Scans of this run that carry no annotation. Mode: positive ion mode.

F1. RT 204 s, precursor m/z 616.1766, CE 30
>50%: 92.1028	557.1594	616.1780
10-50%: 95.9262	208.2554	255.2087

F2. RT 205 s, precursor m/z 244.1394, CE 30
>50%: 119.0190	142.0349	161.0658
10-50%: 101.0089	101.9501	137.0294	160.0452	160.9873	179.0761	179.9576	184.0811
<10%: 80.9041	92.1045	110.9161	118.9248	119.9606	124.0249

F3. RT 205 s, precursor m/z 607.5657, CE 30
>50%: 57.0708	69.0706	71.0863	85.1019	92.1026	93.9345	138.0559	218.7500	254.1872	265.1212	300.9693	578.0834	607.5598

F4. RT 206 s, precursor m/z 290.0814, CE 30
>50%: 205.9874
10-50%: 187.9776	246.0184
<10%: 68.9531	87.9677	92.0998	92.1047	104.0330	127.0752	134.8366	145.9665	248.0342	248.9858	266.9893

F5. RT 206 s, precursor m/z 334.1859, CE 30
>50%: 88.9193	92.1037	97.0654	256.8395

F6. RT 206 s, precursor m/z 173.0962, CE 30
>50%: 173.0959
10-50%: 145.1011

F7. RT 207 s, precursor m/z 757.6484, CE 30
>50%: 59.0612	92.1021
10-50%: 67.9494	75.9875	89.9919	168.1920	642.9354

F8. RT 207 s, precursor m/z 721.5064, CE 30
>50%: 59.0612
10-50%: 84.8750	87.0134	92.0184	220.1864

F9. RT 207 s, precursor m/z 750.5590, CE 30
>50%: 88.1126	92.1007
10-50%: 167.0886	206.9612	571.3878	735.8087

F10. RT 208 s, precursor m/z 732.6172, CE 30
>50%: 79.0366	92.1029	120.9959	184.0730	519.3649	520.4248	549.7329	694.2448

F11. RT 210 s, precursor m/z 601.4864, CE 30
>50%: 92.1040	106.0816	109.9035	225.8903	276.8124	506.5506	520.3979

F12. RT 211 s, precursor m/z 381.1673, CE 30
>50%: 381.1654
10-50%: 53.9736	60.0217	92.1050	105.0177	108.1058	169.0415	174.1101

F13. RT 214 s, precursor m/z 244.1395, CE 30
>50%: 119.0191	142.0349	161.0658
10-50%: 92.1016	101.0088	101.9501	115.9538	119.9598	137.0295	160.0455	168.9234	179.0764
<10%: 51.9442

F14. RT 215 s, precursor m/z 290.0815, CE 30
>50%: 205.9874
10-50%: 92.1036	169.0865	187.9767	246.0192	248.0348
<10%: 145.9672	167.1057

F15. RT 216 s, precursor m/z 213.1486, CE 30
>50%: 50.2520	51.2607	58.3828	71.2888	72.3312	88.1125	107.3151	108.6310	142.3218	156.5089	169.1521

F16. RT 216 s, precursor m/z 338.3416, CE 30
>50%: 338.3406
10-50%: 55.0550	57.0199	57.0705	83.0861	85.1019	95.0859	97.1015	135.1165	241.0016	256.2644

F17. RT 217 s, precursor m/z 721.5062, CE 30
>50%: 59.0611	92.1059
10-50%: 92.0999	93.8878	99.8862	121.9417	299.1167	533.0771

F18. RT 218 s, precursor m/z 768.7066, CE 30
>50%: 71.0863	95.0858	184.0728
10-50%: 63.9177	92.1020	106.0907	109.1019	397.4826	531.5870	677.1160

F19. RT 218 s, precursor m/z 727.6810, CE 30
>50%: 171.0138
10-50%: 74.0244	84.0679	92.1033	242.8180	249.2282	391.2984	574.7974	603.6224	664.4600

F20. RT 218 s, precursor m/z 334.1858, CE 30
>50%: 74.9884	109.9559	140.8518	195.2454

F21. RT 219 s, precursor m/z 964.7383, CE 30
>50%: 92.1028	177.1636
10-50%: 116.1355	203.8380	267.2408	604.2553	643.4689	763.8427

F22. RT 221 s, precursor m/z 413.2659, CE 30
>50%: 59.0611	92.1009	92.1069	135.0804	191.1064
10-50%: 59.9226	111.0126	225.1364

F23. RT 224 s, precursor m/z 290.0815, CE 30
>50%: 205.9876
10-50%: 92.1023	187.9767	246.0191
<10%: 169.0861	169.9667	248.0346

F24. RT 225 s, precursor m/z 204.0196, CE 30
>50%: 92.1016	187.9773
10-50%: 102.0089

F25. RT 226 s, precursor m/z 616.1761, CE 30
>50%: 92.1032	413.0541	425.4698	544.9826	616.1735
10-50%: 70.9902	77.9391	87.0048

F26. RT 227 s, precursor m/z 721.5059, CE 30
>50%: 59.0611
10-50%: 101.9164	186.0063	266.8230	289.0070	389.7500

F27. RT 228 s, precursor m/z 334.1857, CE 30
>50%: 78.9597	92.1020	97.0653	109.0649	116.8984

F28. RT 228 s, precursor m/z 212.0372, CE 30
>50%: 92.1039	146.9744	169.9899

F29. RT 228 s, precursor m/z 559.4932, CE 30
>50%: 92.1047	171.0137	475.4000	545.0709
10-50%: 59.0614	66.9389	68.9178	141.1328	143.8542	147.9453	156.8513	161.1908	280.9951

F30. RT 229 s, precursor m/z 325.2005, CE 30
>50%: 284.2942
10-50%: 51.2611	65.1101	67.2582	67.5763	67.9426	96.9975	115.2033	154.3823	206.6292
<10%: 50.2076	57.4593

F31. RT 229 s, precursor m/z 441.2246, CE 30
>50%: 441.2288
10-50%: 92.1004	92.1055	134.0161	346.2251

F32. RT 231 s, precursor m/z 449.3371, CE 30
>50%: 59.0612
10-50%: 209.1171
<10%: 63.0016	135.0813	210.1216	380.7812

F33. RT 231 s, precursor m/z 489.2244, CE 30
>50%: 59.0612	92.1029	489.2232
10-50%: 105.0324	181.8706

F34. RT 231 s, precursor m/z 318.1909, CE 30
>50%: 51.7176	61.9201	62.5336	63.7551	85.3568	85.6941	93.5945	181.3160	201.6091	258.2704	278.0092
10-50%: 57.6283

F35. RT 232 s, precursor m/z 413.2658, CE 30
>50%: 191.1062
10-50%: 59.0610	61.0622	135.0804	141.9908	231.7902	285.8761

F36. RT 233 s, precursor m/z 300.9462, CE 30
>50%: 64.0547	85.9664	100.9878	107.0860	136.9404	192.9992

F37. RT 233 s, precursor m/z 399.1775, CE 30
>50%: 399.1765
10-50%: 92.1010	181.8650
<10%: 92.8576	368.1920

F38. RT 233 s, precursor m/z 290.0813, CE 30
>50%: 205.9874
10-50%: 187.9772	246.0190	248.0339
<10%: 169.0860

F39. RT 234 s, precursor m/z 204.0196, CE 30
>50%: 187.9772
10-50%: 50.3187	54.6009	62.8498	70.4207	83.1967	90.1752	107.2073	122.3605	144.2427	146.6405	170.2012

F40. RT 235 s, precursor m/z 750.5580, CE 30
>50%: 88.1125	92.1018
10-50%: 70.0074	177.2200	217.2771	288.8497	526.2043	610.6163

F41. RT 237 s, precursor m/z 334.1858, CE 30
>50%: 59.9055	92.1053	133.4678	215.6588	221.4321	321.3133

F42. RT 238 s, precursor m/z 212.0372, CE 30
>50%: 92.1022	146.9748	169.9902
10-50%: 54.8958	62.0409

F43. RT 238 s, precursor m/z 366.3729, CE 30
>50%: 92.1015	250.1486	284.2938	366.3708
10-50%: 100.0958

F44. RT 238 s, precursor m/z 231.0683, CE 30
>50%: 92.1033
10-50%: 55.0000	102.8616	206.9904

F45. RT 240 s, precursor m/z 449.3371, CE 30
>50%: 59.0612
10-50%: 210.1203	279.0299	330.2632	357.7891
<10%: 103.8744	141.9174

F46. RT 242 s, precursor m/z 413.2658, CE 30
>50%: 92.1023	135.0807	191.1071
10-50%: 142.1285	161.0973	348.2800	409.2518

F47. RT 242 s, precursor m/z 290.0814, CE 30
>50%: 205.9874
10-50%: 187.9766	246.0195
<10%: 145.9661	169.0858	248.0340

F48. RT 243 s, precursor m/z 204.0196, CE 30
>50%: 187.9767
10-50%: 69.0712	76.9417	92.1046	120.0199

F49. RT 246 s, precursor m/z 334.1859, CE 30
>50%: 92.1030
10-50%: 63.0678	249.1069	277.2939	277.7329

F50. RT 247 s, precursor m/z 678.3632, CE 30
>50%: 135.0799
10-50%: 92.1015	125.9355	144.0030	274.2013	438.4320	633.9633

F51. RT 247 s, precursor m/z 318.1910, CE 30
>50%: 76.9906	92.1043	134.4441	185.8637	219.3823	253.4117

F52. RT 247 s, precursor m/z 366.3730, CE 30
>50%: 284.2940	366.3709
10-50%: 57.5528	58.6793	63.2642	91.8402	92.1026	136.3462	139.6102	168.5509	202.2852	286.4348

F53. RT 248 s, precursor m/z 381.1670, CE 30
>50%: 92.1028	381.1645
10-50%: 54.0501	58.0279	172.9456	336.0781	343.4091

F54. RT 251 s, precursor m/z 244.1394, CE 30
>50%: 119.0191	142.0347	161.0656
10-50%: 63.9046	83.1104	92.1036	101.0087	101.9504	124.0243	137.0293	166.9749	179.0762	184.0842	213.9973	234.7914

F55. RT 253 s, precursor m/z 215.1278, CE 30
>50%: 83.0864	84.1148	92.1030	109.1018	123.0804

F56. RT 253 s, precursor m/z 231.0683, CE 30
>50%: 132.1353	146.9742	147.0646

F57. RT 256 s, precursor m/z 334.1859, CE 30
>50%: 92.1007	143.8235	287.9352	330.1333

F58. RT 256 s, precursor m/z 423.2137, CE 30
>50%: 92.1014	423.2125
10-50%: 59.0611	80.1095	83.9867	92.1066	353.6890

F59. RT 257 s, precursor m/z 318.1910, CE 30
>50%: 92.1024
10-50%: 89.0025	92.8940	100.0019	190.8704

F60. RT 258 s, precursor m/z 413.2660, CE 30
>50%: 191.1065
10-50%: 50.9709	59.0614	92.1030	297.1273	404.2691	413.2653

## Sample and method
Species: Homo sapiens
Instrument: Thermo Q Exactive Orbitrap
Method: lipidomics, positive mode
Extract: MeOH:MeCN:H2O (5:3:2)
Material: cultured CD34+-derived reticulocytes
Dataset: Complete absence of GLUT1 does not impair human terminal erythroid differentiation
